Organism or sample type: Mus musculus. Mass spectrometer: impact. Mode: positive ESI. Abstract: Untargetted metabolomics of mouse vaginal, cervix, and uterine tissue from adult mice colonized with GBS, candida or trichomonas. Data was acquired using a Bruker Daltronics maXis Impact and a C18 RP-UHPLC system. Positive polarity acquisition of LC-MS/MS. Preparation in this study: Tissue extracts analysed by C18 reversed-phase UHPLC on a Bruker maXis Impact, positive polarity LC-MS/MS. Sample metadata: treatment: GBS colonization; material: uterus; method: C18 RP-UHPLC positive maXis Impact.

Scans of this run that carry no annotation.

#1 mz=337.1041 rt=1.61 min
ions = {269.9206: 13, 276.9068: 12, 290.8998: 31, 291.9035: 7, 294.9180: 91, 295.9169: 9, 296.9141: 14, 297.8979: 7, 298.8893: 9, 299.8983: 16, 306.9126: 12, 308.9067: 38, 312.9290: 100, 313.9231: 19, 314.9265: 11, 317.9341: 13, 331.2154: 12, 337.1047: 25}

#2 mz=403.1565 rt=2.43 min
ions = {350.8792: 6, 352.8871: 6, 354.8903: 8, 357.8622: 9, 358.8670: 6, 359.8817: 5, 360.8527: 5, 362.8679: 7, 366.8703: 6, 403.1569: 100}

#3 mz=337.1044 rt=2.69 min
ions = {230.9354: 7, 269.9165: 8, 276.9074: 30, 290.8982: 15, 294.9173: 71, 295.9178: 12, 296.9167: 7, 297.9005: 9, 299.9025: 14, 306.8981: 9, 308.9070: 37, 312.8844: 9, 312.9279: 100, 313.9301: 13, 314.9293: 16, 317.9318: 8, 326.9199: 7, 337.1046: 25}

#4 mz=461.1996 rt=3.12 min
ions = {338.9020: 3, 368.8908: 4, 421.8308: 3, 428.8475: 4, 446.8649: 3, 459.1824: 26, 461.1987: 100}

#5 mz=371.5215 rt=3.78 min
ions = {58.9632: 69, 202.1091: 35, 247.9300: 60, 271.9331: 39, 276.9853: 39, 297.9900: 50, 299.8975: 27, 306.9980: 28, 307.9936: 43, 310.9177: 29, 313.9476: 40, 318.9977: 31, 333.9474: 45, 336.8748: 39, 354.8857: 100, 355.8841: 27, 356.8806: 28}

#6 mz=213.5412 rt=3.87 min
ions = {70.9822: 16, 84.9606: 99, 92.0504: 53, 93.0582: 22, 102.9701: 32, 108.0447: 100, 133.9802: 30, 142.9844: 58, 156.0113: 25, 170.0528: 80, 172.0875: 18, 172.9705: 17, 174.9820: 17, 194.9435: 25, 198.0176: 39, 200.9464: 29, 202.0341: 24, 212.0343: 71}

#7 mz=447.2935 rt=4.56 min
ions = {159.0640: 3, 262.9107: 3, 329.8836: 3, 350.8652: 4, 359.2495: 4, 368.8745: 5, 414.8607: 3, 428.8503: 8, 447.2924: 100}

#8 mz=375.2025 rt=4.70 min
ions = {134.0573: 6, 135.0641: 7, 290.8994: 5, 308.9044: 11, 336.8620: 5, 352.8933: 5, 354.8845: 29, 372.8982: 6, 373.1865: 20, 375.2037: 100}

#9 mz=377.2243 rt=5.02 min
ions = {299.9013: 12, 303.1459: 12, 308.9066: 26, 309.9034: 10, 320.8911: 5, 321.1534: 6, 326.9149: 9, 329.1286: 7, 354.8874: 6, 375.2108: 6, 377.2209: 100}

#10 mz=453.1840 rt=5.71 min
ions = {119.0858: 10, 184.0730: 4, 319.0907: 6, 341.2332: 4, 359.2468: 4, 386.1269: 6, 453.1836: 100}

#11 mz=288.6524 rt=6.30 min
ions = {86.0970: 16, 104.1074: 28, 112.9907: 8, 124.9994: 38, 131.0020: 12, 136.9308: 16, 139.0321: 11, 149.0124: 10, 154.9413: 21, 172.9520: 19, 180.9554: 10, 181.0258: 14, 184.0729: 100, 190.9622: 25, 198.9669: 16, 216.9778: 33, 228.9781: 8, 240.0984: 30}

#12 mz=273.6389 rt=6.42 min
ions = {104.1072: 64, 112.9908: 14, 125.0007: 21, 131.0020: 17, 136.9295: 23, 149.0113: 18, 154.9427: 37, 167.0210: 15, 172.9519: 31, 180.9561: 14, 184.0734: 100, 190.9612: 45, 198.9688: 27, 210.9644: 14, 216.9775: 31, 228.9789: 25, 234.9534: 17, 246.9868: 18}

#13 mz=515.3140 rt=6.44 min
ions = {86.0969: 9, 104.1072: 62, 146.9815: 18, 184.0727: 7, 216.9774: 4, 313.2740: 26, 459.2480: 100, 460.2513: 14, 478.3288: 14, 485.7791: 5, 515.3165: 8}

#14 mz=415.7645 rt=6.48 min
ions = {86.0967: 14, 104.1062: 48, 112.9913: 14, 131.0011: 16, 149.0120: 12, 158.0399: 16, 167.0448: 29, 184.0728: 100, 198.9663: 11, 216.9761: 23, 228.9770: 19, 240.0991: 14, 277.1529: 14, 313.2031: 11, 314.0674: 13, 331.2141: 26, 335.1906: 29, 353.1972: 18}

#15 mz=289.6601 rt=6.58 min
ions = {86.0966: 22, 104.1075: 51, 112.9903: 12, 125.0001: 28, 131.0013: 17, 136.9295: 26, 149.0112: 20, 154.9402: 25, 172.9531: 17, 180.9551: 12, 184.0731: 100, 188.9227: 17, 198.9689: 24, 214.9386: 22, 216.9776: 32, 228.9781: 34, 256.0049: 25, 274.0121: 14}

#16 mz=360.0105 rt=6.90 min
ions = {136.9315: 14, 154.9418: 42, 172.9521: 41, 190.9626: 42, 210.9666: 18, 228.9775: 34, 237.0266: 11, 246.9890: 51, 255.0385: 18, 256.2621: 16, 296.2408: 41, 297.2434: 17, 298.9823: 12, 314.2515: 14, 316.9943: 44, 335.0051: 100, 336.0024: 10, 342.2474: 46}

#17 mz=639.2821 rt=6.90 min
ions = {184.0732: 50, 185.0770: 6, 210.9693: 5, 228.9797: 4, 283.2621: 9, 298.9888: 5, 316.9933: 9, 335.0044: 13, 391.0314: 10, 459.2210: 6, 468.2215: 4, 477.2265: 49, 478.2327: 7, 495.2392: 30, 496.2426: 7, 549.2595: 4, 636.4357: 11, 639.2817: 100}

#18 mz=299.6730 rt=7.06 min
ions = {86.0975: 10, 104.1069: 45, 112.9917: 16, 124.9992: 11, 131.0012: 26, 136.9302: 39, 149.0124: 24, 154.9416: 56, 167.0235: 10, 172.9518: 58, 180.9560: 11, 184.0725: 100, 190.9620: 77, 198.9670: 20, 210.9673: 25, 216.9772: 32, 228.9783: 57, 246.9887: 23}

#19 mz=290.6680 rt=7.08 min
ions = {86.0973: 18, 104.1068: 68, 112.9909: 20, 124.9987: 18, 131.0016: 27, 136.9316: 21, 139.0296: 12, 149.0123: 23, 154.9418: 24, 172.9521: 26, 180.9570: 17, 184.0724: 100, 188.9261: 11, 190.9624: 31, 198.9667: 13, 210.9664: 11, 216.9788: 39, 228.9774: 28}

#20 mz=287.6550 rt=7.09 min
ions = {86.0952: 14, 104.1078: 41, 112.9908: 15, 125.0001: 11, 131.0018: 24, 136.9313: 25, 149.0106: 14, 154.9408: 17, 162.9476: 7, 163.0183: 8, 180.9508: 13, 184.0719: 100, 190.9624: 25, 198.9670: 26, 210.9669: 14, 216.9774: 30, 228.9784: 20, 246.9892: 8}

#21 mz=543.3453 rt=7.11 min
ions = {86.0972: 8, 104.1070: 69, 146.9815: 16, 184.0730: 9, 341.3050: 23, 342.3080: 4, 477.2278: 6, 487.2800: 100, 488.2830: 16, 495.2405: 5, 506.3602: 14, 507.3648: 4, 513.8099: 6, 543.3459: 11}

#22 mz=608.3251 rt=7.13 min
ions = {104.1068: 31, 184.0725: 42, 216.9780: 6, 465.2254: 5, 477.2293: 6, 495.2407: 5, 503.2412: 4, 506.2927: 10, 562.3188: 6, 605.4238: 100, 606.4266: 41, 608.3231: 13}

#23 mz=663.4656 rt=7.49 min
ions = {184.0733: 22, 283.2632: 1, 311.2923: 1, 477.3578: 1, 663.4666: 100}

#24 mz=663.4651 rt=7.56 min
ions = {86.0978: 1, 139.0768: 1, 184.0726: 18, 185.0776: 1, 283.2613: 2, 311.2950: 3, 341.3062: 1, 477.3191: 2, 477.3593: 1, 478.3339: 1, 504.2622: 1, 521.3871: 2, 522.3880: 1, 602.3083: 1, 663.4657: 100}

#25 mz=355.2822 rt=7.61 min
ions = {104.1051: 3, 109.1002: 4, 123.1165: 4, 163.1494: 3, 167.0213: 3, 173.0769: 3, 184.0730: 9, 247.0842: 6, 257.0676: 4, 297.2756: 8, 303.1862: 8, 317.1801: 7, 335.1895: 20, 336.1960: 3, 355.2819: 100}

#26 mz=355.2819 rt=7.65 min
ions = {107.0839: 4, 125.0000: 5, 161.1342: 3, 184.0749: 4, 217.0759: 3, 243.0572: 4, 247.0815: 4, 282.3124: 4, 285.1722: 11, 297.2817: 12, 303.1845: 31, 304.1893: 5, 317.1768: 4, 321.1989: 3, 335.1905: 18, 355.2828: 100}

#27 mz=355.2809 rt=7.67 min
ions = {90.9775: 4, 184.0756: 9, 225.0415: 4, 243.0529: 7, 257.0670: 5, 282.3123: 4, 285.1781: 12, 297.2786: 11, 303.1831: 39, 304.1891: 5, 317.1805: 7, 335.1895: 16, 355.2825: 100}

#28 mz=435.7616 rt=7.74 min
ions = {86.0964: 34, 124.9983: 40, 163.0163: 52, 184.0735: 100, 247.0846: 14, 257.0683: 16, 297.1433: 17, 309.1008: 17, 322.8820: 15, 349.2266: 15, 365.1576: 22, 375.1841: 17, 393.1944: 36, 397.2238: 22, 407.1738: 19, 411.2041: 30, 415.2339: 20, 419.2561: 29}

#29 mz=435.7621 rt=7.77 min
ions = {86.0971: 81, 125.0000: 55, 163.0154: 94, 181.0229: 30, 184.0729: 100, 241.0779: 35, 243.0911: 32, 247.0859: 29, 275.1122: 41, 293.1027: 28, 315.1503: 36, 375.1835: 44, 379.2136: 38, 393.1955: 74, 397.2266: 85, 411.2079: 59, 419.2596: 48, 420.2571: 30}

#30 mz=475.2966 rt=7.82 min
ions = {86.0966: 14, 163.0158: 6, 184.0726: 13, 251.0469: 71, 252.0482: 7, 269.0543: 6, 307.1074: 100, 308.1100: 21, 363.1731: 83, 364.1755: 28, 419.2305: 11}

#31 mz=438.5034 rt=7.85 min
ions = {86.0973: 6, 123.1143: 3, 124.9981: 5, 163.0151: 8, 181.0238: 3, 184.0742: 12, 243.0862: 4, 247.0842: 2, 293.1069: 4, 367.1849: 2, 375.1833: 3, 393.1968: 6, 394.2043: 3, 395.2072: 3, 397.2256: 3, 411.2030: 3, 419.2532: 3, 438.5032: 100}

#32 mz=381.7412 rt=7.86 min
ions = {136.9306: 5, 172.9521: 7, 190.9610: 8, 201.0428: 5, 209.1299: 6, 293.1798: 15, 311.1877: 74, 312.1919: 28, 329.1999: 100, 330.2043: 25, 331.2129: 8, 337.1984: 4, 343.1927: 26, 344.2051: 6, 361.2022: 11, 363.3059: 5}

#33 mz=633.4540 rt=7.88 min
ions = {184.0736: 10, 185.0776: 1, 304.2593: 8, 305.2638: 2, 341.3060: 1, 349.2123: 2, 353.2656: 20, 354.2677: 4, 379.2674: 1, 506.3564: 2, 507.3646: 1, 567.2742: 2, 633.4557: 100}

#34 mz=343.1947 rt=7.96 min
ions = {124.9986: 5, 141.0221: 4, 148.0036: 6, 155.0396: 5, 166.0140: 4, 183.0336: 4, 184.0720: 15, 189.0399: 4, 203.0579: 6, 211.0636: 8, 229.0728: 5, 241.0737: 4, 264.2705: 10, 283.2632: 11, 284.2690: 5, 343.1954: 100}

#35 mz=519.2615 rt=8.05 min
ions = {149.0736: 1, 184.0718: 2, 190.9605: 1, 251.1359: 1, 310.2743: 1, 337.2006: 1, 343.1969: 1, 361.2033: 2, 451.2137: 1, 506.3720: 1, 517.3271: 1, 519.2618: 100}

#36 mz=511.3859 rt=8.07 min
ions = {184.0723: 12, 198.9670: 15, 216.9776: 9, 258.0405: 6, 264.2684: 23, 276.0486: 7, 362.2625: 39, 362.7613: 16, 371.2653: 100, 371.7671: 37, 372.2645: 11, 380.2703: 29, 380.7724: 16, 389.2742: 6, 391.7774: 7, 436.2107: 7, 506.3588: 6, 508.5777: 12}

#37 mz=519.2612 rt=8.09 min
ions = {83.0866: 1, 149.0730: 2, 184.0704: 4, 310.2700: 2, 337.2049: 1, 343.1934: 4, 361.2052: 3, 451.2097: 2, 473.3040: 1, 517.3467: 2, 519.2619: 100}

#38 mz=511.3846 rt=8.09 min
ions = {184.0722: 19, 198.9684: 18, 216.9786: 20, 248.1459: 9, 253.1437: 13, 258.0399: 28, 261.1536: 7, 264.2672: 51, 265.2712: 11, 362.2598: 46, 362.7611: 26, 371.2638: 100, 371.7643: 67, 372.2668: 13, 380.2707: 45, 380.7710: 29, 436.2161: 10, 508.5808: 13}

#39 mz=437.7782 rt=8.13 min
ions = {86.0962: 56, 125.0000: 47, 163.0158: 76, 181.0245: 25, 184.0735: 100, 216.9763: 21, 229.0726: 40, 231.0541: 39, 247.0831: 79, 273.1003: 24, 287.1171: 34, 333.1751: 30, 339.2170: 33, 351.1877: 66, 369.1986: 97, 375.1815: 25, 387.2069: 79, 388.2054: 24}

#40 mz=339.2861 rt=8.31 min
ions = {313.2039: 24, 331.2143: 100, 332.2208: 18, 333.2136: 5, 337.1061: 19}

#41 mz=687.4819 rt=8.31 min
ions = {184.0727: 8, 280.1895: 2, 284.2657: 1, 297.2741: 1, 301.2102: 2, 335.2183: 6, 376.2579: 1, 391.2435: 3, 392.2545: 1, 503.3703: 1, 545.4257: 2, 627.3953: 1, 684.4540: 3, 684.6373: 1, 685.4666: 19, 687.4814: 100}

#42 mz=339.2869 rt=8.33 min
ions = {257.2419: 7, 283.2594: 8, 295.1928: 7, 313.2041: 36, 314.2075: 8, 331.1676: 5, 331.2148: 100, 332.2171: 22, 337.1055: 23, 339.2856: 23}

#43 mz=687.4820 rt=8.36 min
ions = {184.0726: 9, 335.2182: 6, 391.2455: 5, 684.4557: 3, 685.4636: 30, 685.9586: 2, 687.4802: 100}

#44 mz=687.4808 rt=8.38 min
ions = {184.0729: 10, 317.2105: 2, 335.2183: 8, 336.2218: 2, 373.2309: 2, 391.2447: 5, 684.4518: 3, 685.4656: 33, 685.9612: 3, 687.4800: 100}

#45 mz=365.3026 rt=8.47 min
ions = {90.9754: 5, 184.0742: 5, 251.0822: 28, 252.0886: 9, 253.0962: 7, 321.2103: 6, 322.2136: 5, 339.2210: 100, 340.2245: 27, 357.1638: 6, 357.2327: 44, 358.2386: 13, 365.3005: 20}

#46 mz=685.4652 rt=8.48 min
ions = {184.0727: 4, 283.2614: 4, 284.2663: 1, 297.2796: 9, 298.2835: 3, 311.2946: 13, 312.2976: 3, 317.2091: 5, 333.1995: 2, 335.2182: 2, 373.2357: 2, 375.2541: 1, 391.2447: 3, 682.4432: 1, 682.6326: 6, 683.4536: 4, 683.6399: 3, 685.4666: 100}

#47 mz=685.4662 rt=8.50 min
ions = {184.0731: 4, 283.2633: 4, 297.2784: 8, 298.2826: 1, 311.2945: 11, 312.2960: 3, 317.2074: 4, 333.1986: 2, 335.2192: 3, 353.2285: 2, 373.2337: 2, 391.2425: 3, 545.3436: 1, 682.6354: 5, 683.3806: 1, 683.4474: 4, 683.6411: 3, 685.4664: 100}

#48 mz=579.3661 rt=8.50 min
ions = {104.1064: 15, 184.0723: 51, 277.1403: 100, 278.1435: 15}

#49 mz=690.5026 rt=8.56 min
ions = {125.0007: 3, 184.0725: 25, 309.2822: 3, 311.2993: 3, 335.2247: 5, 337.2771: 3, 353.2267: 12, 354.2324: 4, 371.2582: 3, 377.2651: 3, 391.2413: 2, 409.2566: 14, 410.2635: 3, 686.4636: 3, 687.4767: 53, 688.4890: 28, 690.4992: 100}

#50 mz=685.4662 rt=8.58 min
ions = {184.0736: 3, 283.2617: 4, 297.2790: 12, 298.2819: 3, 311.2952: 15, 312.2971: 4, 317.2077: 2, 333.2029: 4, 335.2202: 2, 353.2289: 1, 373.2383: 2, 375.2498: 1, 391.2446: 2, 409.2594: 2, 682.6365: 7, 683.4488: 8, 683.6384: 4, 685.4656: 100}

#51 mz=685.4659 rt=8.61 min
ions = {184.0721: 5, 283.2627: 7, 297.2794: 16, 298.2815: 3, 311.2950: 22, 312.2990: 6, 317.2118: 2, 333.2025: 3, 353.2288: 2, 373.2353: 2, 389.2310: 3, 391.2397: 2, 409.2526: 1, 682.5839: 1, 682.6376: 10, 683.4509: 18, 683.6380: 6, 685.4658: 100}

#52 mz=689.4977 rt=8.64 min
ions = {184.0729: 9, 335.2183: 2, 353.2264: 2, 685.4635: 2, 686.4694: 38, 687.4026: 3, 687.4781: 41, 689.4974: 100}

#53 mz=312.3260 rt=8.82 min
ions = {88.0766: 15, 312.3266: 100}

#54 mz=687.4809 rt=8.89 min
ions = {184.0722: 11, 297.2789: 5, 311.2911: 5, 312.2965: 6, 319.2228: 5, 353.2302: 5, 684.4542: 11, 685.4631: 100, 687.4802: 99}

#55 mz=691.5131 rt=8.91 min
ions = {184.0721: 7, 185.0758: 2, 309.2817: 5, 311.2936: 5, 339.2928: 3, 351.2183: 1, 353.2300: 10, 354.2270: 2, 409.2561: 10, 410.2583: 1, 687.4893: 1, 688.3956: 2, 688.4814: 20, 688.7759: 3, 689.1112: 2, 689.4391: 4, 689.4936: 18, 691.5134: 100}

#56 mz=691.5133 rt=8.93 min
ions = {184.0719: 5, 309.2762: 3, 311.2961: 2, 335.2124: 1, 339.2856: 2, 351.2139: 1, 353.2287: 10, 354.2380: 2, 409.2565: 5, 410.2628: 2, 505.3395: 1, 687.4653: 1, 688.4164: 1, 688.4850: 11, 688.7770: 1, 689.1068: 1, 689.4943: 14, 691.5133: 100}

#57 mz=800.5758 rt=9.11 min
ions = {146.9813: 14, 184.0729: 100, 185.0759: 6, 599.5031: 5, 621.4855: 24, 622.4890: 7, 745.4791: 19, 746.4823: 6, 780.5542: 6, 782.5686: 4}

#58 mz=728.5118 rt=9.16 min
ions = {86.0966: 5, 146.9813: 19, 184.0731: 100, 523.4694: 6, 542.4902: 4, 545.4567: 9, 669.4483: 10, 670.4524: 6, 728.5036: 58}

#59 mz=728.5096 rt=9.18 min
ions = {146.9817: 20, 184.0728: 100, 523.4764: 6, 545.4555: 7, 546.4575: 4, 669.4451: 9, 670.4536: 5, 728.5032: 57}

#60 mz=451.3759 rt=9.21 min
ions = {184.0705: 6, 451.3738: 100}

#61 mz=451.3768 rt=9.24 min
ions = {184.0738: 16, 451.3770: 100}

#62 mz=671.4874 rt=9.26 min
ions = {184.0726: 11, 283.2632: 63, 284.2674: 16, 311.2942: 63, 312.2991: 19, 335.2188: 10, 391.2430: 4, 668.6193: 32, 669.4711: 33, 669.6255: 20, 671.4861: 100}

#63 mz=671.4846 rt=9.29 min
ions = {184.0724: 13, 283.2634: 94, 284.2671: 23, 311.2947: 89, 312.2989: 26, 333.2064: 4, 335.2189: 8, 668.4554: 4, 668.6198: 42, 669.4714: 69, 669.6232: 21, 671.4864: 100}

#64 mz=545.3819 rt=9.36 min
ions = {184.0714: 3, 205.0834: 14, 206.0881: 1, 341.3040: 5, 545.3815: 100}

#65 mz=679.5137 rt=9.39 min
ions = {184.0723: 4, 283.2643: 4, 297.2314: 1, 297.2790: 13, 298.2839: 1, 311.2947: 20, 312.2972: 4, 313.2758: 1, 367.2449: 5, 368.2505: 1, 423.2716: 5, 424.2756: 1, 676.4257: 1, 676.5923: 3, 677.4639: 6, 677.5865: 1, 679.5135: 100}

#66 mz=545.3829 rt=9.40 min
ions = {184.0733: 3, 205.0813: 10, 261.1103: 5, 341.3023: 4, 545.3835: 100}

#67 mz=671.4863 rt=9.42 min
ions = {184.0717: 2, 283.2623: 58, 284.2669: 13, 311.2938: 52, 312.2960: 13, 335.2182: 9, 391.2434: 3, 668.4529: 3, 668.6199: 18, 668.7755: 6, 669.1099: 9, 669.4671: 14, 669.6226: 14, 671.4866: 100}

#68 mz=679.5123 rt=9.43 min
ions = {184.0737: 7, 283.2631: 6, 297.2794: 16, 298.2825: 3, 311.2949: 25, 312.2990: 2, 313.2706: 2, 367.2432: 5, 368.2482: 2, 421.2210: 1, 423.2716: 4, 654.0980: 1, 676.5017: 1, 676.5853: 2, 677.4616: 10, 679.5131: 100}

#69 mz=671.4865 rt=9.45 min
ions = {184.0738: 2, 283.2626: 35, 284.2663: 7, 311.2944: 30, 312.2992: 8, 335.2187: 9, 336.2247: 2, 391.2437: 4, 668.4526: 3, 668.6196: 15, 668.7777: 3, 669.1092: 4, 669.4722: 8, 669.6261: 7, 669.7810: 2, 671.4867: 100}

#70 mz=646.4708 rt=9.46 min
ions = {311.2646: 4, 333.2054: 4, 335.2168: 23, 336.2245: 4, 391.2428: 11, 621.4280: 3, 643.4573: 26, 644.3839: 8, 644.4606: 14, 644.7627: 4, 646.4739: 100}

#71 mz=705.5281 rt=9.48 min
ions = {184.0732: 100, 185.0759: 10, 367.2477: 7, 423.2721: 5, 703.4761: 7, 705.5279: 97}

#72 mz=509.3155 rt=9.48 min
ions = {508.5812: 45, 509.3159: 100, 509.5872: 17}

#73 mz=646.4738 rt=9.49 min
ions = {333.2017: 14, 335.2207: 17, 336.2228: 9, 389.2334: 5, 391.2438: 10, 392.2497: 5, 624.7512: 7, 625.0814: 6, 643.4558: 68, 644.4600: 46, 646.4714: 100}

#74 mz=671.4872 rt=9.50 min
ions = {184.0724: 1, 283.2633: 18, 284.2671: 4, 311.2946: 18, 312.2968: 5, 335.2197: 10, 336.2223: 2, 337.2745: 2, 391.2468: 5, 392.2536: 1, 531.3676: 1, 668.6199: 9, 669.1120: 1, 669.4677: 4, 669.6268: 4, 671.4868: 100}
